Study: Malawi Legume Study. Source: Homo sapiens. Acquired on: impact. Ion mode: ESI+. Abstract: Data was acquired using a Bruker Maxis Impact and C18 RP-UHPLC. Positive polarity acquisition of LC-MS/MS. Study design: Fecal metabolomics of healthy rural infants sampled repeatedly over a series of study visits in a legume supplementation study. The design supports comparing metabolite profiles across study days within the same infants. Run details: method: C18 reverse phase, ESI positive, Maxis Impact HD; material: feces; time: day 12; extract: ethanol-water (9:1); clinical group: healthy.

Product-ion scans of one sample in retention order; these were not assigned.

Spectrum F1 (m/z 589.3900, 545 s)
strong (>30%): 587.5491
medium (5-30%): 589.3914 587.4891 283.1143 226.9506 87.0450
weak (<5%): 494.8864 424.0765 395.9638 377.8305 280.1636 252.9840 218.9171 177.0576

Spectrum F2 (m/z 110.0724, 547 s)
strong (>30%): 110.0706
medium (5-30%): 106.0115 97.0105 79.0544
weak (<5%): 93.0447 88.0058 83.0617

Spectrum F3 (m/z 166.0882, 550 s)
strong (>30%): 124.0867
medium (5-30%): 148.0868 125.0726 107.0587
weak (<5%): 149.0876 124.8979 124.0482 122.0826 82.0210

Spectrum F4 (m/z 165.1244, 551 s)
strong (>30%): 124.0873
medium (5-30%): 149.0713 148.0861 134.9585 125.0769 110.0826 107.0601 98.0645 84.0361 83.0593
weak (<5%): 163.2034 126.0742 123.0520 122.0976

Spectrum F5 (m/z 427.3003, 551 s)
strong (>30%): 427.3033 90.9771
medium (5-30%): 425.2058 384.7736 344.7610 284.8036 258.8640 226.9517 190.9007 165.0888 158.9620 149.0889 109.1023 100.1146

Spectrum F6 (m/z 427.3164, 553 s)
strong (>30%): 425.2198 410.7306 389.1889 359.1846 271.2126 258.9704 253.0794 226.9519 190.8907 190.0166 165.0937 157.9703 105.0031 90.9789

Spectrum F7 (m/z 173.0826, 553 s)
strong (>30%): 173.0792
medium (5-30%): 158.0755 157.0794 148.9228 146.0709 130.0617 114.0903 87.9774

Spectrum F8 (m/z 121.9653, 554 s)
strong (>30%): 121.9648
weak (<5%): 96.0446 95.0580

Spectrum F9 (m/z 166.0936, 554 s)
strong (>30%): 124.0870
medium (5-30%): 148.0876 125.0760 84.0443
weak (<5%): 152.0092 149.1060 149.0774 126.0854 125.1050 109.0637 108.0430 83.0631 81.0413 80.9482

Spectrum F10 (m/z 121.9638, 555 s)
strong (>30%): 121.9657
weak (<5%): 103.9529 98.9427 85.0766 83.0633

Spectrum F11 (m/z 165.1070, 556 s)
strong (>30%): 124.0871
medium (5-30%): 148.0864 125.0921 125.0723 107.0627
weak (<5%): 163.1065 149.0828 148.1089 148.0385 123.0934 106.0384 103.9874 84.0452 83.0598

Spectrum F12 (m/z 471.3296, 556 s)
strong (>30%): 471.3284
medium (5-30%): 469.3764 429.3359 378.8326 343.1253 338.1132 337.1124 295.8969 184.8902 161.0824 147.0088 135.0773 105.0081 80.9509

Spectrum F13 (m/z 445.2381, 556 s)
strong (>30%): 445.2334 443.3329
medium (5-30%): 442.3762 389.1610 331.9255 259.0332 253.0971 226.9534 195.9722 180.0721 170.9669 152.9667 90.9762
weak (<5%): 162.9933

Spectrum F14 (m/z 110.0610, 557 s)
strong (>30%): 106.0120 97.0123 80.9448
medium (5-30%): 82.0612

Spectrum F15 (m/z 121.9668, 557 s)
strong (>30%): 121.9655
weak (<5%): 106.0661 103.9512 96.0821 84.0803 80.9353

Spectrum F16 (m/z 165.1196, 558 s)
strong (>30%): 165.1157 124.0868
medium (5-30%): 148.0854 148.0569 139.0949 125.0843 123.0847 84.0451
weak (<5%): 150.1138 147.0619 124.0378 121.0723 107.0573 85.0349

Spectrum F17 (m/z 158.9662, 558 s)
strong (>30%): 90.9763
medium (5-30%): 152.1194 135.9813
weak (<5%): 144.0554 132.0767

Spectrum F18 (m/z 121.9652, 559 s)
strong (>30%): 121.9658
weak (<5%): 82.0633

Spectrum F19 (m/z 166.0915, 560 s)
strong (>30%): 124.0867
medium (5-30%): 148.0883 125.0820 107.0593
weak (<5%): 151.0162 149.0949 139.0863 138.0782 96.0773 84.0600 84.0365 83.0614 82.0645

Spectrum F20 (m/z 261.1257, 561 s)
strong (>30%): 261.1279 126.0245
medium (5-30%): 219.9716 219.7822 219.1461 218.0966 203.1542 191.1404 191.1034 188.1122 162.0794 137.0759 134.9961 90.9739

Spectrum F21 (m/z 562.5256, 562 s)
strong (>30%): 560.5139 560.3819 559.5153 559.3771 545.5045 544.5118 282.2820 264.2709
medium (5-30%): 560.4321 324.9485 265.2752 264.2256 252.2605 90.9757

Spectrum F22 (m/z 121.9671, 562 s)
strong (>30%): 121.9651
weak (<5%): 108.9453 103.9535 96.0401

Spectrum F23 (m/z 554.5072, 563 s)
strong (>30%): 551.6272 537.5114 536.5031 518.4918 264.2644 252.2712
medium (5-30%): 538.5124 519.4895 337.1051 282.2758 253.2687 226.9507 218.9205 215.1484

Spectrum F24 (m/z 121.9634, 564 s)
strong (>30%): 121.9650
weak (<5%): 98.9483 83.0628

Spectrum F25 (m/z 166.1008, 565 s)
strong (>30%): 166.0977 124.0870
medium (5-30%): 148.0853 125.0779
weak (<5%): 149.0833 123.0792 122.0863 108.0594

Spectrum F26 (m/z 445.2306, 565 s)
strong (>30%): 443.3316
medium (5-30%): 443.2209 443.1750 399.2373 389.1779 341.1919 331.9337 298.0912 273.0725 195.0858 189.1680 183.0563 177.0126 107.9659

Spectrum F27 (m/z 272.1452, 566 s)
strong (>30%): 231.1208 230.1395
medium (5-30%): 270.2739 254.1434 214.1319 195.0999 160.0433 157.0792 148.0860 145.9234 145.1841 135.0073 124.0890 103.9517

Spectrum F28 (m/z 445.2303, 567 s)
strong (>30%): 443.3370
medium (5-30%): 443.2329 400.2253 399.2388 395.4538 389.1639 348.1826 343.1575 263.9484 235.1344 219.1416 195.9691 179.0656 126.0265

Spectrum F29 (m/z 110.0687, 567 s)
strong (>30%): 110.0714
weak (<5%): 108.5202 99.4918 93.0444

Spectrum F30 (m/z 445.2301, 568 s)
strong (>30%): 445.2329
medium (5-30%): 443.3307 389.1681 361.0433 259.0365 179.0700 177.0273
weak (<5%): 443.2416 359.0977 290.2286 287.1010 234.0206 159.0179 152.0066

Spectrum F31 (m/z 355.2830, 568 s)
strong (>30%): 355.2823
medium (5-30%): 353.2310 353.1891 353.1612 271.1471 173.1680 155.0224 126.0329
weak (<5%): 309.1395 234.1054 227.1538 218.9214 135.0115 82.9508

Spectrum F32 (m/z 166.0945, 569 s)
strong (>30%): 166.0970 124.0868
medium (5-30%): 148.0872
weak (<5%): 149.0882 126.0735 125.0716 124.0540 123.0886 120.0818 107.0517 84.0434

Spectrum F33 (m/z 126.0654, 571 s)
strong (>30%): 126.0644
medium (5-30%): 124.0851 109.0421 97.0751 85.0768 84.0811 84.0546

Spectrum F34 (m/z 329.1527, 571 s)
strong (>30%): 329.1563 90.9747
medium (5-30%): 327.3803 327.2135 283.2012 257.0928 255.1180 207.1224 191.0935 165.1193 158.9651 149.0586 124.0843 81.0621

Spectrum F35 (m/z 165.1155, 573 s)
strong (>30%): 165.1133 124.0879
medium (5-30%): 148.0863 147.0912 125.0848 123.0939 107.0606 84.0449 83.0618
weak (<5%): 149.0802 122.0840 120.0776 84.0303

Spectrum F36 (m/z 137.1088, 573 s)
strong (>30%): 137.1071
medium (5-30%): 119.0586 97.0736 96.0842 95.0621

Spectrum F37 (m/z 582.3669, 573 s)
strong (>30%): 582.3691
medium (5-30%): 580.3945 579.8853 579.3779 579.3189 443.2283 399.9260 365.1289 320.8781 287.1763 244.1732 226.9486 218.9194 198.0870

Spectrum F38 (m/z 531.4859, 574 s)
strong (>30%): 531.4831
medium (5-30%): 226.9465 216.9235 90.9769
weak (<5%): 529.3616 465.2104 359.1227 337.0972 326.9873 190.0113 184.9740 148.9393 101.0677 87.9792

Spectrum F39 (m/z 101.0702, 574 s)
strong (>30%): 101.0712
medium (5-30%): 100.1117
weak (<5%): 101.1194

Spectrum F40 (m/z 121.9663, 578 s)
strong (>30%): 121.9662
weak (<5%): 100.9466 95.0620 82.0630

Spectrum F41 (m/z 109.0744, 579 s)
strong (>30%): 109.0761
weak (<5%): 98.9498

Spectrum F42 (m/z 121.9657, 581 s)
strong (>30%): 121.9658
weak (<5%): 81.0445 80.9379

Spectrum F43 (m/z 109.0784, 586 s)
strong (>30%): 109.0773
medium (5-30%): 108.0790

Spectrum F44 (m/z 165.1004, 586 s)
strong (>30%): 124.0862
medium (5-30%): 150.0639 148.0895 125.0826 124.0506 123.0940 121.0774 107.0595 83.0595
weak (<5%): 147.0920 135.9210 121.9641 111.0534 110.0731

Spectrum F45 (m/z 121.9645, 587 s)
strong (>30%): 121.9660
weak (<5%): 117.9706 106.0630 90.9365

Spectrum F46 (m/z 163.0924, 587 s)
strong (>30%): 163.0964
medium (5-30%): 148.0829 147.0921 139.9653 135.0921 135.0665 124.0832 121.0719 105.0332 83.0586

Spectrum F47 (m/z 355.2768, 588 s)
strong (>30%): 355.2811
medium (5-30%): 353.2593 223.0931 219.0305 218.9218 162.9373 90.9771 83.0854 80.9423
weak (<5%): 295.1426 281.0694 205.1088 182.0818 177.0879

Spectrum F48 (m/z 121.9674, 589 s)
strong (>30%): 121.9662
weak (<5%): 95.0594 82.0648 80.0525

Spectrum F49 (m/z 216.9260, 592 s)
strong (>30%): 90.9779 80.9485
medium (5-30%): 201.1089 189.1025 177.1025 175.1026 161.1042 149.0159 148.0089 136.0513 133.0695

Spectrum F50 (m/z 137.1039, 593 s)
strong (>30%): 137.1071
medium (5-30%): 96.0690 95.0582
weak (<5%): 121.0868 107.0732 98.0580

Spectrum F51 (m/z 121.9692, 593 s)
strong (>30%): 121.9657
weak (<5%): 105.0704 103.9535 83.0617

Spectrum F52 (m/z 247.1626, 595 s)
strong (>30%): 124.0867
medium (5-30%): 247.1647 206.1422 148.0882 125.0835
weak (<5%): 191.1557 166.1169 165.1100 147.0592 124.0440 111.0926 107.0656 87.9818 83.0245

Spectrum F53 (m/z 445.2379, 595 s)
strong (>30%): 445.2328 443.3360
medium (5-30%): 443.2297 399.2268 389.1692 315.1060 296.7814
weak (<5%): 389.1987 331.9341 319.1494 286.0998 259.0576 259.0330 195.9679

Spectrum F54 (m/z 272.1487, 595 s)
strong (>30%): 272.1485 230.1437
medium (5-30%): 270.2748 257.1527 245.1205 231.1269 231.1027 230.1033 191.1137 148.0855 136.0066 135.0771 135.0042 80.9442

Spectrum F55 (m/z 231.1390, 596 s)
strong (>30%): 189.1133 149.0814 148.0871
medium (5-30%): 215.1311 190.0954 188.1132 184.9796 184.8868 172.1302 172.0846 124.0886 118.9159 107.0604 87.9778

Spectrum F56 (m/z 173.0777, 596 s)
strong (>30%): 173.0765
medium (5-30%): 158.0943 143.0618 134.0540 130.0578 106.9577 87.0871

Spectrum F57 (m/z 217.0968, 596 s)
strong (>30%): 149.0813 90.9746 80.9494
medium (5-30%): 199.0906 198.1580 176.1458 176.0901 162.1280 161.0645 160.1138 158.0679 148.9007 136.1095 135.0934

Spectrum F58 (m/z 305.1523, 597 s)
strong (>30%): 303.1393 218.1560 190.0221 170.0193 169.0314 168.0414 155.9652 87.9768
medium (5-30%): 303.1127 289.1425 246.1548 197.0670 108.9987 104.0097

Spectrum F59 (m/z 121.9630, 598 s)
strong (>30%): 121.9656
weak (<5%): 106.0651 103.9433 98.9363 79.0554

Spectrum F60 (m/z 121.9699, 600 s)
strong (>30%): 121.9660
weak (<5%): 107.0672 98.9514

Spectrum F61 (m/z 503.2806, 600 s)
strong (>30%): 503.2808
medium (5-30%): 501.3351 500.2531 458.2722 444.3007 365.2018 365.1405 296.9810 234.0208 233.0241 226.9538 222.9734 195.9691 102.0722

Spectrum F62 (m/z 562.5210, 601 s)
strong (>30%): 562.5129 560.5189 559.5168 559.3783
medium (5-30%): 560.3884 560.3588 559.4532 515.3152 457.2790 322.0672 251.1262 226.9479 195.9691 181.0809

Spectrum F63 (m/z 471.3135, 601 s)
strong (>30%): 337.1026
medium (5-30%): 469.3321 468.2494 437.2225 338.1042 337.0524 265.1334 234.0122 233.0199 200.9553 181.0764 178.0037 147.0181 90.9732

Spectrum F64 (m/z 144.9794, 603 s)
strong (>30%): 121.9659
medium (5-30%): 144.9817 131.9615
weak (<5%): 123.9633

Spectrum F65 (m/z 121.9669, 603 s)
strong (>30%): 121.9657
weak (<5%): 98.9529

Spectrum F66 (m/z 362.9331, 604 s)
strong (>30%): 226.9510 158.9615 90.9768
medium (5-30%): 361.1521 327.2235 273.1147 256.9646 243.1023 226.9085 164.0832 160.0463 159.9660 125.0432 101.0699

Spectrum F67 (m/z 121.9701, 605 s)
strong (>30%): 117.1421 105.0004 98.9501 83.0610 82.0260 80.9403

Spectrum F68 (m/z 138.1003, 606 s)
strong (>30%): 138.1028
medium (5-30%): 110.0977
weak (<5%): 109.0546 82.0651

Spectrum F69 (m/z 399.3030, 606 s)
strong (>30%): 399.3072
medium (5-30%): 397.2884
weak (<5%): 397.2190 397.1830 362.7211 360.1899 353.1219 309.8995 267.1161 262.9730 227.0954 147.0108 115.9738 105.0073

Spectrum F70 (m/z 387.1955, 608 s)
strong (>30%): 387.1989
medium (5-30%): 385.2916 385.2620 385.1876 385.1533 341.1903 341.1411 293.1439 255.1219 216.9194 168.0775 168.0437 148.0096 133.0888

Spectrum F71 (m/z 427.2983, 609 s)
strong (>30%): 427.3037
medium (5-30%): 425.1954 362.9141 290.9889 277.1324 237.1126 226.9510 211.1175 165.0849 158.9640 147.1166 123.0491 90.9748 87.9791

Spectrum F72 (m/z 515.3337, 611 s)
strong (>30%): 513.4280 513.3837 469.3111 450.9817 399.9250 365.1479 337.1056 335.1447 235.1326 233.0262 221.1357 195.9723 163.0020 104.9981

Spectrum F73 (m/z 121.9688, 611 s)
strong (>30%): 121.9653
weak (<5%): 107.0576 83.0616 81.0463

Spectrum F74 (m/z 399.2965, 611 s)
strong (>30%): 397.2945 397.2599 397.2372 331.9343 283.2612 267.0244 235.1187 221.0629 214.1186 198.0712 172.9518 137.0563 134.9991 90.9807

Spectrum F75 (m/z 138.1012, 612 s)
strong (>30%): 138.1021
medium (5-30%): 121.0780 110.0837 99.0915 96.0674
weak (<5%): 123.0724 110.0682

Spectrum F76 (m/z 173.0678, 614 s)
strong (>30%): 158.0728 143.1147 133.0777 130.0605 126.1217 101.0759 87.0823

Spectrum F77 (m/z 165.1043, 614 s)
strong (>30%): 124.0868
medium (5-30%): 148.0853 147.0921 125.0846 123.0901 84.0454
weak (<5%): 151.1089 107.0608 106.0614 97.0804 86.9370 82.0263

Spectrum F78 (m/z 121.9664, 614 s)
strong (>30%): 121.9646
weak (<5%): 116.9612 107.0623 98.9506 95.0595 80.9394

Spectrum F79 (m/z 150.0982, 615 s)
strong (>30%): 133.0776 111.0635 110.0830 109.0763 92.0491 91.0561 80.9482
medium (5-30%): 107.0749

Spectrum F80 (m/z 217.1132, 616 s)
strong (>30%): 80.9472
medium (5-30%): 198.0969 178.1192 177.1130 176.1214 174.0977 173.1106 166.0988 162.0914 148.0032 136.0891 135.0911 91.9803 90.9760

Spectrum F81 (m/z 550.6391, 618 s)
strong (>30%): 337.1073 298.3474
medium (5-30%): 547.3616 496.2059 438.8728 351.1797 338.1056 293.1765 263.9549 237.1486 233.0203 228.0111 203.1264 169.0309

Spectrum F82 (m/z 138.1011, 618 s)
strong (>30%): 138.1026
medium (5-30%): 122.0905 110.0954 109.0686 98.0605

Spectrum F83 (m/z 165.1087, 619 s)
strong (>30%): 124.0866
medium (5-30%): 149.0880 148.0857 125.0768 123.0930 107.0595 84.0434 83.0584
weak (<5%): 84.0623 82.0621 80.9495

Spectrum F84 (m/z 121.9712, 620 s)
strong (>30%): 105.9535 83.0572 82.0636 80.9442

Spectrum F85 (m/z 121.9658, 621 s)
strong (>30%): 121.9651
weak (<5%): 103.9549 98.9486 83.0640 80.9422

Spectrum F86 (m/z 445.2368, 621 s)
strong (>30%): 445.2335 443.3307
medium (5-30%): 443.2329 442.3394 405.1557 399.2413 333.1093 263.9579 170.0275
weak (<5%): 400.2290 331.9478 315.0920 242.9259 238.9526

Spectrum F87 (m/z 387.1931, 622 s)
strong (>30%): 387.1971 385.2534
medium (5-30%): 385.2883 385.1768 342.2084 341.1887 256.0030 237.1155 191.0120 183.0687 175.0918 169.0345 87.9765 87.0568

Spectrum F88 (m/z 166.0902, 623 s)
strong (>30%): 124.0863
medium (5-30%): 125.0836 84.0436
weak (<5%): 151.0102 126.0846 124.0500 108.0537 85.0429 84.0600 83.0604 82.0636

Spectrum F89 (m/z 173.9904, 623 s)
strong (>30%): 173.9902 158.0751 131.0715

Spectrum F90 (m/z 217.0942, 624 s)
strong (>30%): 90.9750 80.9486
medium (5-30%): 203.1127 199.1708 198.0969 189.1422 176.1202 175.1009 171.0024 161.0882 140.0835 137.0691 82.9432 76.0765

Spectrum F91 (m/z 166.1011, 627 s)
strong (>30%): 166.0971 124.0864
medium (5-30%): 125.0725 107.0615
weak (<5%): 149.0711 148.0871 84.0473 83.0605

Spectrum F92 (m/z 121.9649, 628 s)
strong (>30%): 121.9645
weak (<5%): 97.9642 82.0669 80.9384

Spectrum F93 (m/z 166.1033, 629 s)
strong (>30%): 124.0862
medium (5-30%): 148.0828 125.0871 107.0603
weak (<5%): 151.0535 149.1082 149.0903 149.0759 148.9929 139.1245 137.0870 126.0737 122.0742 81.0389
